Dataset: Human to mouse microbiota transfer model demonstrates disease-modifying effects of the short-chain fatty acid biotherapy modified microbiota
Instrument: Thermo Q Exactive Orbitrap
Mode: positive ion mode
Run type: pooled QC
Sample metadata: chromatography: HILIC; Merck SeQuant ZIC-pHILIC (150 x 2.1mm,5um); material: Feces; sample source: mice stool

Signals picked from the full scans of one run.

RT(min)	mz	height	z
7.66	188.129	1.8e6	-
7.66	395.182	1.8e6	-
7.66	379.151	1.8e6	-
7.66	317.151	1.7e6	-
7.66	309.180	1.7e6	-
7.66	365.171	1.7e6	-
7.66	479.213	1.7e6	-
7.66	409.165	1.7e6	-
7.66	332.199	1.6e6	-
7.66	153.066	1.6e6	-
7.66	434.256	1.5e6	-
7.66	312.193	1.4e6	-
7.66	366.132	1.3e6	-
7.66	298.144	1.3e6	-
7.66	256.154	1.2e6	-
7.66	415.187	1.2e6	-
7.66	362.208	1.2e6	-
7.66	272.126	1.2e6	-
7.68	377.193	5.2e6	-
7.68	210.113	4.5e6	-
7.68	327.154	4.4e6	-
7.68	174.113	3.0e6	-
7.68	549.292	2.9e6	1
7.68	329.114	2.6e6	-
7.68	186.113	2.5e6	-
7.68	208.098	2.5e6	-
7.68	364.224	2.2e6	-
7.68	350.174	1.7e6	-
7.68	243.098	1.7e6	-
7.68	293.113	1.7e6	-
7.68	276.089	1.5e6	-
7.68	216.103	1.4e6	-
7.68	264.087	1.4e6	-
7.68	360.275	1.3e6	-
7.68	367.186	1.2e6	-
7.68	329.171	1.2e6	-
7.68	327.105	1.1e6	-
7.69	193.123	5.7e6	-
7.69	298.127	3.7e6	-
7.69	235.170	2.6e6	-
7.69	321.218	2.4e6	-
7.69	304.188	2.2e6	-
7.69	337.140	2.1e6	-
7.69	218.139	2.1e6	-
7.69	352.188	1.8e6	-
7.69	238.072	1.7e6	-
7.69	242.139	1.7e6	-
7.69	223.170	1.6e6	-
7.69	228.160	1.6e6	-
7.69	435.224	1.5e6	-
7.69	274.177	1.5e6	-
7.69	228.069	1.5e6	-
7.69	133.102	1.4e6	-
7.69	247.108	1.2e6	-
7.69	132.102	1.2e6	-
7.71	258.134	5.7e6	-
7.71	308.173	5.2e6	-
7.71	253.180	5.2e6	-
7.71	248.093	4.4e6	-
7.71	367.150	3.7e6	-
7.71	284.126	3.6e6	-
7.71	222.077	3.2e6	-
7.71	341.171	3.2e6	-
7.71	118.086	3.1e6	-
7.71	332.183	2.9e6	-
7.71	263.139	2.9e6	-
7.71	263.103	2.6e6	-
7.71	271.191	2.1e6	-
7.71	301.104	2.0e6	-
7.71	395.098	1.3e6	-
7.71	269.175	1.3e6	-
7.71	319.203	1.2e6	-
7.72	269.066	4.2e6	-
7.72	226.119	3.4e6	-
7.72	156.066	2.5e6	-
7.72	295.080	1.5e6	-
7.72	299.173	1.4e6	-
7.72	217.071	1.4e6	-
7.72	197.101	1.3e6	-
7.72	99.044	1.0e6	-
7.74	271.061	5.2e6	-
7.74	142.098	3.8e6	-
7.74	98.060	3.6e6	-
7.74	415.129	1.9e6	-
7.74	331.150	1.7e6	-
7.74	200.129	1.6e6	-
7.74	281.115	1.4e6	-
7.75	408.312	4.4e6	1
7.75	216.124	3.4e6	-
7.75	385.213	1.8e6	-
7.75	260.259	1.7e6	-
7.75	373.274	1.6e6	-
7.75	178.087	1.6e6	-
7.75	108.045	1.1e6	-
7.75	287.125	1.0e6	-
7.77	658.198	3.2e6	1
7.77	290.103	2.9e6	-
7.77	230.139	2.8e6	-
7.77	278.102	2.3e6	-
7.77	248.150	2.1e6	-
7.77	149.071	1.6e6	-
7.77	214.119	1.4e6	-
7.77	287.056	1.3e6	-
7.77	394.197	1.1e6	-
7.78	231.134	3.1e6	-
7.78	345.112	1.9e6	-
7.78	223.091	1.8e6	-
7.78	369.177	1.7e6	-
7.78	264.109	1.6e6	-
7.78	412.162	1.2e6	-
7.78	383.218	1.2e6	-
7.78	240.098	1.2e6	-
7.78	406.171	1.1e6	-
7.80	255.134	3.9e6	-
7.80	152.071	2.8e6	-
7.80	224.113	1.4e6	-
7.80	230.158	1.4e6	-
7.80	339.107	1.4e6	-
7.81	493.141	2.6e6	-
7.81	628.187	1.9e6	-
7.81	365.144	1.9e6	-
7.81	359.181	1.3e6	-
7.81	201.076	1.3e6	-
7.81	316.119	1.1e6	-
7.83	294.133	4.3e6	-
7.83	316.190	3.0e6	-
7.83	414.140	2.0e6	-
7.83	368.134	1.9e6	-
7.83	255.107	1.5e6	-
7.83	421.208	1.2e6	-
7.83	298.142	1.2e6	-
7.84	296.113	5.3e6	-
7.84	166.087	4.9e6	-
7.84	266.103	4.5e6	-
7.84	184.097	3.8e6	-
7.84	239.103	2.8e6	-
7.84	362.123	2.7e6	-
7.84	346.149	1.9e6	-
7.84	276.123	1.7e6	-
7.84	357.166	1.2e6	-
7.86	260.092	3.4e6	-
7.86	181.098	1.3e6	-
7.87	300.143	3.5e6	-
7.87	234.088	2.9e6	-
7.87	302.123	2.6e6	-
7.87	322.127	2.3e6	-
7.87	235.060	1.8e6	-
7.87	435.178	1.3e6	-
7.89	293.064	3.7e6	-
7.89	374.144	1.4e6	-
7.89	268.154	1.2e6	-
7.89	210.134	1.0e6	-
7.91	288.144	5.2e6	-
7.91	198.088	3.6e6	-
7.91	333.157	2.4e6	-
7.91	237.098	1.5e6	-
7.91	210.088	1.5e6	-
7.91	180.102	1.3e6	-
7.91	343.152	1.1e6	-
7.92	213.087	4.1e6	-
7.92	282.146	1.3e6	-
7.94	190.087	2.2e6	-
7.94	120.056	1.8e6	-
7.94	173.093	1.8e6	-
7.94	267.098	1.7e6	-
7.94	286.107	1.3e6	-
7.94	368.146	1.2e6	-
7.94	130.159	1.2e6	-
7.95	269.163	3.7e6	-
7.95	290.172	2.4e6	-
7.95	324.108	1.5e6	-
7.95	134.081	1.2e6	-
7.95	234.044	1.1e6	-
7.95	329.171	1.0e6	-
7.97	325.138	4.6e6	-
7.97	238.144	4.4e6	-
7.97	210.077	3.5e6	-
7.97	233.103	3.1e6	-
7.97	280.140	1.7e6	-
7.97	220.109	1.6e6	-
7.97	399.188	1.5e6	-
7.97	201.124	1.2e6	-
7.97	195.077	1.2e6	-
7.97	208.134	1.1e6	-
7.98	318.098	3.0e6	-
7.98	400.160	1.3e6	-
7.98	301.176	1.3e6	-
7.98	223.061	1.3e6	-
7.98	196.062	1.1e6	-
8.00	276.108	2.9e6	-
8.00	556.156	1.8e6	-
8.00	285.096	1.1e6	-
8.01	194.118	3.0e6	-
8.01	301.086	2.1e6	-
8.01	268.104	2.1e6	-
8.01	234.077	1.7e6	-
8.01	335.136	1.5e6	-
8.01	365.137	1.2e6	-
8.01	432.150	1.1e6	-
8.01	326.142	1.0e6	-
8.03	224.059	5.3e6	-
8.03	189.088	4.1e6	-
8.03	331.198	2.4e6	-
8.03	214.071	2.3e6	-
8.03	245.102	2.0e6	-
8.03	118.065	1.4e6	-
8.03	183.077	1.2e6	-
8.03	397.162	1.1e6	-
8.04	128.050	3.4e6	-
8.04	192.048	2.1e6	-
8.04	342.119	1.8e6	-
8.04	306.156	1.6e6	-
8.04	130.087	1.5e6	-
8.04	380.182	1.5e6	-
8.04	115.050	1.3e6	-
8.04	254.124	1.3e6	-
8.04	440.145	1.2e6	-
8.06	111.044	5.0e6	-
8.06	291.135	1.7e6	-
8.06	286.177	1.7e6	-
8.06	282.110	1.3e6	-
8.06	148.097	1.3e6	-
8.07	223.108	4.9e6	-
8.07	418.161	4.5e6	-
8.07	190.144	3.2e6	-
8.07	318.155	1.9e6	-
8.07	408.214	1.7e6	-
8.07	316.153	1.5e6	-
8.07	405.106	1.5e6	-
8.07	211.119	1.3e6	-
8.07	403.185	1.1e6	-
8.09	265.118	3.4e6	-
8.09	236.128	1.7e6	-
8.09	209.093	1.7e6	-
8.09	349.140	1.6e6	-
8.09	366.177	1.4e6	-
8.09	132.045	1.3e6	-
8.09	252.098	1.2e6	-
8.10	377.146	4.4e6	-
8.10	343.161	2.0e6	-
8.10	330.101	1.9e6	-
8.10	192.052	1.7e6	-
8.10	169.076	1.5e6	-
8.10	417.202	1.4e6	-
8.10	320.183	1.3e6	-
8.12	228.124	4.4e6	-
8.12	221.095	2.6e6	-
8.12	164.108	1.8e6	-
8.12	232.155	1.7e6	-
8.12	338.172	1.4e6	-
8.12	302.137	1.3e6	-
8.12	329.171	1.0e6	-
8.13	377.171	5.3e6	1
8.13	228.098	4.1e6	-
8.13	315.155	2.0e6	-
8.13	344.133	1.9e6	-
8.13	259.166	1.6e6	-
8.13	305.125	1.3e6	-
8.13	168.102	1.2e6	-
8.13	219.106	1.1e6	-
8.15	155.082	5.1e6	-
8.15	150.092	5.0e6	-
8.15	228.135	2.7e6	-
8.15	259.075	2.1e6	-
8.15	190.127	1.3e6	-
8.16	168.066	2.9e6	-
8.16	346.177	1.9e6	-
8.16	373.174	1.2e6	-
8.16	314.141	1.1e6	-
8.16	150.055	1.1e6	-
8.18	239.114	3.6e6	-
8.18	617.407	2.0e6	-
8.18	304.166	1.8e6	-
8.18	248.103	1.6e6	-
8.18	478.239	1.1e6	-
8.19	269.149	4.4e6	-
8.19	240.087	3.7e6	-
8.19	213.107	2.3e6	-
8.19	407.266	1.6e6	-
8.19	257.102	1.5e6	-
8.19	247.109	1.1e6	-
8.19	243.107	1.1e6	-
8.19	367.163	1.0e6	-
8.21	226.072	4.9e6	-
8.21	280.129	1.6e6	-
8.21	260.078	1.5e6	-
8.21	397.171	1.3e6	-
8.21	202.087	1.1e6	-
8.22	313.119	4.8e6	-
8.22	264.145	1.8e6	-
8.22	255.107	1.6e6	-
8.22	423.177	1.3e6	-
8.22	335.173	1.3e6	-
8.22	141.066	1.2e6	-
8.22	294.145	1.1e6	-
8.22	371.196	1.1e6	-
8.22	300.158	1.1e6	-
8.24	441.187	2.1e6	-
8.24	287.070	1.5e6	-
8.25	322.177	3.1e6	-
8.27	241.118	5.0e6	-
8.27	254.114	1.5e6	-
8.27	245.123	1.1e6	-
8.28	224.140	4.5e6	-
8.28	217.119	3.1e6	-
8.28	300.107	1.9e6	-
8.28	278.160	1.5e6	-
8.28	322.213	1.4e6	-
8.28	295.150	1.2e6	-
8.28	375.174	1.0e6	-
8.30	115.087	1.9e6	-
8.30	144.983	1.1e6	-
8.30	240.135	1.0e6	-
8.31	276.145	3.3e6	-
8.31	228.108	2.7e6	-
8.31	332.171	1.6e6	-
8.31	307.202	1.5e6	-
8.31	380.193	1.4e6	-
8.31	334.129	1.2e6	-
8.31	341.263	1.1e6	-
8.33	373.234	1.7e6	-
8.34	352.200	3.9e6	-
8.34	351.156	2.0e6	-
8.34	222.099	1.6e6	-
8.34	263.140	1.6e6	-
8.34	258.080	1.3e6	-
8.36	311.103	5.6e6	-
8.36	200.104	3.0e6	-
8.36	171.085	1.6e6	-
8.36	317.136	1.2e6	-
8.37	282.133	3.5e6	-
8.37	218.093	2.2e6	-
8.37	181.108	1.8e6	-
8.37	145.086	1.4e6	-
8.37	159.085	1.4e6	-
8.37	345.165	1.1e6	-
8.39	182.118	2.1e6	-
8.39	330.155	1.5e6	-
8.40	284.112	3.4e6	-
8.40	376.160	2.0e6	-
8.40	319.202	1.4e6	-
8.40	249.086	1.2e6	-
8.40	291.108	1.2e6	-
8.40	367.186	1.0e6	-
8.42	178.107	2.5e6	-
8.42	238.083	2.0e6	-
8.42	274.141	1.7e6	-
8.42	401.288	1.5e6	-
8.42	343.152	1.5e6	-
8.42	209.056	1.4e6	-
8.42	294.119	1.3e6	-
8.42	319.150	1.1e6	-
8.42	383.182	1.0e6	-
8.43	226.083	2.4e6	-
8.43	334.150	1.5e6	-
8.43	268.155	1.4e6	-
8.43	298.142	1.2e6	-
8.45	401.116	4.5e6	1
8.45	317.184	1.9e6	-
8.45	337.156	1.9e6	-
8.45	400.158	1.3e6	-
8.45	187.061	1.3e6	-
8.46	252.087	4.5e6	-
8.46	255.098	1.1e6	-
8.46	306.098	1.1e6	-
8.48	598.178	1.3e6	-
8.49	243.087	5.4e6	-
8.49	152.071	4.3e6	-
8.49	205.098	1.1e6	-
8.51	292.118	3.7e6	-
8.51	152.035	1.3e6	-
8.51	169.061	1.2e6	-
8.53	366.154	2.9e6	-
8.53	131.071	1.1e6	-
8.54	157.086	1.2e6	-
8.54	261.164	1.2e6	-
8.54	424.209	1.1e6	-
8.56	184.098	3.7e6	-
8.56	308.162	1.7e6	-
8.56	166.050	1.5e6	-
8.56	264.087	1.3e6	-
8.56	341.135	1.3e6	-
8.56	322.129	1.1e6	-
8.56	305.125	1.1e6	-
8.57	251.103	5.2e6	-
8.57	250.095	3.2e6	-
8.57	271.100	1.5e6	-
8.57	310.090	1.4e6	-
8.57	193.092	1.4e6	-
8.57	274.093	1.1e6	-
8.59	245.060	4.1e6	-
8.59	335.125	1.2e6	-
8.60	268.129	2.8e6	-
8.60	272.125	2.6e6	-
8.60	256.065	1.3e6	-
8.62	170.093	3.2e6	-
8.62	353.171	2.2e6	-
8.62	395.202	1.4e6	-
8.62	305.150	1.1e6	-
8.62	465.190	1.1e6	-
